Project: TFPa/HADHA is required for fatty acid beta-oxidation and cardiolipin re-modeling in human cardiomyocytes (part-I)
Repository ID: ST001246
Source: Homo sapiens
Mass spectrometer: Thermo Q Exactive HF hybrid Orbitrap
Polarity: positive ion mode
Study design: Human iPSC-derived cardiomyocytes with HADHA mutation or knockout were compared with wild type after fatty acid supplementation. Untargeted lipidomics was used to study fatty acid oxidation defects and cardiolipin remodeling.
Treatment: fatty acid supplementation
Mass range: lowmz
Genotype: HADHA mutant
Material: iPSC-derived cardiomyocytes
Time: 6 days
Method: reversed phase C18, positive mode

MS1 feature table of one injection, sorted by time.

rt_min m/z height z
5.61 769.473 4.2e5 -
5.61 628.537 3.9e5 -
5.61 732.610 3.3e5 -
5.61 759.637 3.0e5 -
5.61 179.891 2.4e5 -
5.61 200.074 3.8e5 -
5.62 829.679 1.8e6 1
5.62 764.560 1.1e6 1
5.62 855.657 3.8e5 1
5.62 212.074 3.3e5 -
5.62 192.637 1.7e5 -
5.63 192.135 1.5e6 -
5.63 790.529 1.2e6 -
5.63 192.140 1.0e6 2
5.63 192.386 8.0e5 -
5.63 627.534 6.9e5 -
5.63 192.391 5.2e5 -
5.63 797.584 3.1e5 -
5.63 186.135 5.9e5 -
5.63 603.534 5.3e5 1
5.64 216.095 6.6e5 -
5.64 281.165 6.3e5 -
5.64 186.140 5.6e5 -
5.64 186.386 3.1e5 -
5.64 186.391 2.8e5 -
5.65 214.102 7.9e5 -
5.65 658.585 3.9e5 -
5.66 934.637 7.2e5 1
5.66 170.096 2.7e5 -
5.66 811.668 2.3e5 -
5.66 224.201 2.2e5 -
5.66 766.535 1.3e6 1
5.66 917.611 3.0e5 -
5.66 415.211 2.1e5 -
5.67 186.144 1.3e6 -
5.67 774.566 8.5e5 1
5.67 186.149 8.1e5 -
5.67 657.581 7.8e5 -
5.67 186.395 5.5e5 -
5.67 186.400 3.8e5 -
5.67 820.583 2.9e5 1
5.67 258.097 2.6e5 -
5.67 265.144 2.4e5 -
5.68 742.572 1.9e6 1
5.68 180.149 5.5e5 -
5.68 818.601 4.2e5 -
5.68 180.395 4.1e5 -
5.68 413.266 2.5e5 -
5.68 180.400 2.3e5 -
5.69 180.144 8.1e5 -
5.69 187.057 2.3e5 -
5.70 810.681 2.4e5 -
5.71 139.123 3.9e5 -
5.72 559.517 1.4e6 1
5.72 610.624 6.0e5 1
5.72 581.573 4.3e5 -
5.72 304.207 3.9e5 -
5.72 1074.064 2.8e5 -
5.72 198.653 1.6e5 -
5.72 203.150 2.4e6 -
5.72 771.573 1.7e6 1
5.72 203.156 1.6e6 -
5.72 203.401 1.3e6 -
5.72 184.073 1.2e6 -
5.72 515.413 1.1e6 1
5.72 782.606 1.1e6 -
5.72 888.646 8.8e5 1
5.72 203.407 8.3e5 -
5.72 188.136 7.9e5 -
5.72 134.381 7.0e5 -
5.72 192.648 5.7e5 -
5.72 134.384 4.5e5 -
5.72 188.141 4.5e5 -
5.72 125.000 4.0e5 -
5.72 181.633 3.8e5 -
5.72 282.280 3.7e5 -
5.72 198.648 3.6e5 -
5.72 192.653 3.5e5 -
5.72 193.647 2.9e5 -
5.72 192.899 2.7e5 -
5.72 188.387 2.6e5 -
5.72 793.591 2.1e5 -
5.72 134.632 2.0e5 -
5.72 419.315 1.9e5 -
5.72 198.899 1.7e5 -
5.72 798.541 1.7e5 -
5.72 134.635 1.7e5 -
5.72 192.904 1.7e5 -
5.74 748.529 9.0e5 -
5.74 692.522 4.4e5 -
5.74 808.622 3.8e5 -
5.74 447.347 2.9e5 -
5.74 203.652 2.8e5 -
5.74 181.637 2.1e5 -
5.74 814.576 1.8e5 -
5.74 804.573 1.7e5 -
5.74 188.392 1.7e5 -
5.74 186.648 2.1e6 -
5.74 186.653 1.4e6 -
5.74 186.899 9.5e5 -
5.74 729.553 7.6e5 -
5.74 186.904 6.2e5 -
5.74 792.587 6.0e5 -
5.74 783.609 3.8e5 -
5.74 187.150 1.9e5 -
5.75 214.101 8.4e5 -
5.76 865.575 4.5e5 -
5.76 258.098 2.7e5 -
5.77 756.552 5.0e5 1
5.77 868.605 3.1e5 -
5.77 781.585 2.9e5 -
5.78 214.071 2.8e5 -
5.78 180.159 4.9e5 -
5.78 212.074 3.1e5 -
5.78 381.283 2.8e5 -
5.79 774.539 2.2e6 1
5.79 214.102 9.5e5 -
5.79 436.342 8.0e5 -
5.79 864.572 7.0e5 -
5.79 800.556 6.7e5 1
5.79 861.617 6.0e5 1
5.79 367.267 6.0e5 -
5.79 352.248 4.3e5 -
5.79 785.624 3.5e5 -
5.79 209.654 3.3e5 -
5.79 802.621 2.4e5 -
5.79 209.660 2.0e5 -
5.79 209.905 2.0e5 -
5.80 226.217 2.6e5 -
5.80 214.148 2.1e5 -
5.80 492.404 3.8e5 1
5.80 350.254 2.3e5 -
5.80 210.058 1.6e5 -
5.81 847.690 1.1e6 1
5.81 732.590 5.6e5 1
5.81 784.621 5.6e5 -
5.81 479.392 3.6e5 -
5.81 194.117 3.5e5 -
5.81 230.140 3.2e5 -
5.81 699.513 3.0e5 -
5.81 199.152 2.4e5 -
5.81 265.143 2.0e5 -
5.82 860.614 1.2e6 -
5.82 698.509 3.8e5 -
5.82 590.491 3.0e5 -
5.82 634.540 2.3e5 -
5.82 820.583 2.2e5 -
5.82 818.603 1.0e6 1
5.82 144.175 5.3e5 -
5.82 187.057 3.6e5 -
5.82 282.279 2.0e5 -
5.82 1104.062 1.9e5 1
5.82 138.131 1.8e5 -
5.82 611.584 1.7e5 -
5.83 639.639 1.4e6 1
5.83 1126.045 1.1e6 1
5.83 685.435 1.0e6 1
5.83 152.047 2.3e5 -
5.83 259.147 1.7e5 -
5.83 193.152 1.7e5 -
5.84 736.543 1.1e6 1
5.84 596.572 9.1e5 1
5.84 707.491 9.0e5 -
5.84 236.167 7.6e5 -
5.84 653.655 5.6e5 1
5.84 413.266 3.5e5 -
5.84 188.055 3.3e5 -
5.84 722.527 2.7e5 -
5.84 437.345 2.6e5 -
5.84 165.860 2.5e5 -
5.84 187.636 2.2e5 -
5.84 464.373 2.2e5 -
5.84 158.154 2.0e5 -
5.85 301.141 1.5e6 1
5.85 187.062 4.9e5 -
5.85 540.535 7.2e5 1
5.85 325.220 5.5e5 -
5.85 746.507 4.5e5 -
5.85 228.105 3.8e5 -
5.85 821.673 2.1e5 -
5.86 792.551 4.8e5 -
5.86 782.607 3.5e5 1
5.86 279.177 2.0e5 -
5.87 191.070 6.3e5 -
5.87 393.290 3.1e5 -
5.87 789.648 2.5e5 -
5.87 138.091 2.5e5 -
5.87 195.123 2.2e5 -
5.87 550.628 2.2e6 1
5.87 834.598 1.7e6 1
5.87 794.568 1.7e6 1
5.87 175.883 3.7e5 -
5.87 175.888 2.1e5 -
5.87 480.308 1.9e5 -
5.87 608.525 1.9e5 -
5.88 300.144 5.1e5 -
5.88 731.607 3.0e5 -
5.89 734.605 7.0e5 -
5.89 561.524 4.5e5 -
5.89 758.605 2.2e6 -
5.89 188.136 2.0e6 2
5.89 864.647 2.0e6 1
5.89 203.150 1.9e6 -
5.89 740.558 1.7e6 1
5.89 781.622 1.4e6 1
5.89 189.906 1.4e6 -
5.89 732.553 1.3e6 1
5.89 188.142 1.3e6 -
5.89 203.156 1.2e6 -
5.89 841.640 1.2e6 -
5.89 203.401 1.0e6 -
5.89 188.387 9.8e5 -
5.89 175.632 9.8e5 -
5.89 189.911 8.5e5 -
5.89 826.631 6.9e5 1
5.89 678.542 6.7e5 1
5.89 203.407 6.6e5 -
5.89 188.392 6.4e5 -
5.89 190.157 6.3e5 -
5.89 611.539 6.0e5 -
5.89 175.637 5.6e5 -
5.89 484.282 4.3e5 -
5.89 190.162 4.1e5 -
5.89 209.654 3.8e5 -
5.89 462.298 3.6e5 -
5.89 196.410 2.6e5 -
5.89 192.639 2.2e5 -
5.89 203.652 1.9e5 -
5.90 304.208 5.6e5 -
5.92 125.000 2.5e5 -
5.93 752.639 1.2e6 -
5.93 756.570 5.7e5 -
5.93 732.590 4.9e5 1
5.93 182.141 2.0e5 -
5.93 866.652 1.7e5 -
5.94 190.647 2.2e6 -
5.94 190.652 1.4e6 -
5.94 190.897 1.0e6 -
5.94 190.903 5.9e5 -
5.94 758.568 5.2e5 -
5.94 767.576 4.3e5 -
5.94 692.522 3.3e5 -
5.94 194.640 3.3e5 -
5.94 182.137 3.0e5 -
5.94 191.148 1.7e5 -
5.96 551.551 2.4e6 1
5.96 800.555 7.5e5 1
5.96 763.685 6.3e5 -
5.96 750.539 9.5e5 1
5.96 304.213 4.1e5 -
5.96 639.659 2.8e5 -
5.96 652.672 1.7e5 -
5.97 301.141 9.3e5 -
5.98 413.266 2.6e5 -
5.98 381.283 2.3e5 -
5.98 195.123 2.3e5 -
5.98 447.346 2.0e5 -
5.98 350.254 2.0e5 -
5.98 833.650 1.3e6 1
5.98 224.201 2.5e5 -
5.99 807.634 4.1e5 -
6.01 734.604 4.7e5 -
6.01 202.914 1.7e5 -
6.01 1193.410 6.9e5 2
6.01 878.583 3.5e5 -
6.02 799.602 1.9e6 2
6.02 184.073 1.2e6 -
6.02 811.099 1.2e6 1
6.02 782.563 8.3e5 -
6.02 794.741 6.9e5 -
6.02 160.023 4.6e5 -
6.02 789.018 4.3e5 -
6.02 759.574 1.9e5 -
6.03 197.407 2.0e6 -
6.03 781.596 8.6e5 -
6.03 826.569 4.6e5 -
6.03 756.578 4.2e5 -
6.03 816.363 3.3e5 -
6.03 304.214 4.4e5 -
6.05 826.632 1.4e6 -
6.05 788.751 6.4e5 -
6.05 304.207 5.9e5 -
6.05 203.660 3.3e5 -
6.05 844.607 8.5e5 1
6.05 652.672 4.7e5 -
6.06 203.654 5.4e5 -
6.06 558.509 2.8e5 -
6.07 740.559 9.0e5 1
6.07 827.634 7.2e5 -
6.07 192.890 3.8e5 -
6.07 158.023 1.8e5 -
6.08 638.655 1.1e6 1
6.08 192.644 4.6e5 -
6.08 767.576 3.1e5 -
6.08 832.653 2.8e5 -
6.08 664.456 2.6e5 -
6.08 596.610 2.6e5 -
6.08 192.895 2.4e5 -
6.08 864.648 1.7e6 1
6.08 192.639 7.9e5 -
6.09 814.538 5.7e5 1
6.09 629.550 4.5e5 1
6.09 233.112 3.6e5 -
6.09 857.675 2.8e5 1
6.09 1073.307 2.8e5 1
6.09 203.905 2.7e5 -
6.10 716.558 5.9e5 1
6.10 760.622 2.2e5 -
6.10 808.523 1.7e5 -
6.12 313.274 2.6e5 -
6.12 579.535 1.9e5 -
6.12 791.563 1.7e5 -
6.13 890.663 7.0e5 -
6.13 820.619 6.8e5 1
6.13 662.568 6.7e5 1
6.13 217.967 1.9e5 -
6.13 655.470 1.8e5 -
6.14 639.496 2.1e6 1
6.14 836.614 1.8e6 1
6.14 742.536 1.7e6 1
6.14 777.620 4.5e5 -
6.14 764.517 5.1e5 -
6.14 279.145 1.8e5 -
6.15 214.080 9.6e5 -
6.15 214.102 8.2e5 -
6.15 144.175 4.9e5 -
6.15 214.106 3.5e5 -
6.15 447.347 2.3e5 -
6.15 317.115 2.1e5 -
6.15 783.571 1.6e5 -
6.16 413.266 7.6e5 1
6.16 589.480 5.2e5 1
6.16 846.635 5.1e5 1
6.16 196.159 1.9e5 -
6.16 800.555 1.6e5 -
6.17 665.511 2.2e6 1
6.17 1154.075 1.7e6 1
6.17 653.655 1.5e6 1
6.17 610.587 1.4e6 1
6.17 776.616 1.2e6 -
6.17 761.652 1.1e6 1
6.17 778.572 9.6e5 1
6.17 667.670 8.2e5 1
6.17 688.588 6.6e5 1
6.17 787.668 6.0e5 -
6.17 437.345 4.7e5 -
6.17 837.684 4.0e5 -
6.17 684.202 3.8e5 1
6.17 838.686 3.6e5 -
6.17 681.485 2.9e5 -
6.17 779.620 2.8e5 -
6.17 604.506 2.7e5 1
6.17 323.197 2.4e5 -
6.17 625.601 2.3e5 -
6.17 141.635 2.2e5 -
6.17 624.603 2.1e5 -
6.17 773.622 1.8e5 -
6.17 339.289 1.7e5 -
6.17 435.322 1.7e5 -
6.18 862.629 3.8e5 -
6.18 643.530 1.7e5 -
6.19 778.617 5.5e5 -
6.19 891.666 5.2e5 -
6.19 790.530 3.9e5 -
6.19 756.635 3.9e5 1
6.19 393.290 3.2e5 -
6.19 569.560 2.6e5 -
6.19 279.177 2.3e5 -
6.19 680.480 2.2e5 -
6.19 804.635 1.9e5 -
6.19 584.524 1.0e6 1
6.19 716.558 7.4e5 -
6.19 663.453 4.8e5 -
6.19 687.574 4.2e5 -
6.19 843.657 2.9e5 -
6.19 758.569 2.0e5 -
6.19 847.689 1.9e5 -
6.19 419.315 1.9e5 -
6.19 130.164 1.8e5 -
6.19 575.551 1.7e5 -
6.21 159.030 6.5e5 -
6.21 214.074 3.5e5 -
6.22 304.210 2.5e5 -
6.22 605.549 8.5e5 1
6.22 186.639 8.3e5 -
6.22 686.571 8.1e5 -
6.22 802.632 7.4e5 1
6.22 188.640 5.8e5 -
6.22 186.644 4.8e5 -
6.22 734.570 4.4e5 1
6.22 186.890 3.9e5 -
6.22 167.034 3.5e5 -
6.22 188.645 3.3e5 -
6.22 810.636 3.2e5 -
6.22 717.563 3.1e5 -
6.22 613.554 2.7e5 -
6.22 790.561 2.4e5 -
6.22 188.891 2.2e5 -
6.23 550.556 2.0e6 1
6.23 784.585 1.5e6 1
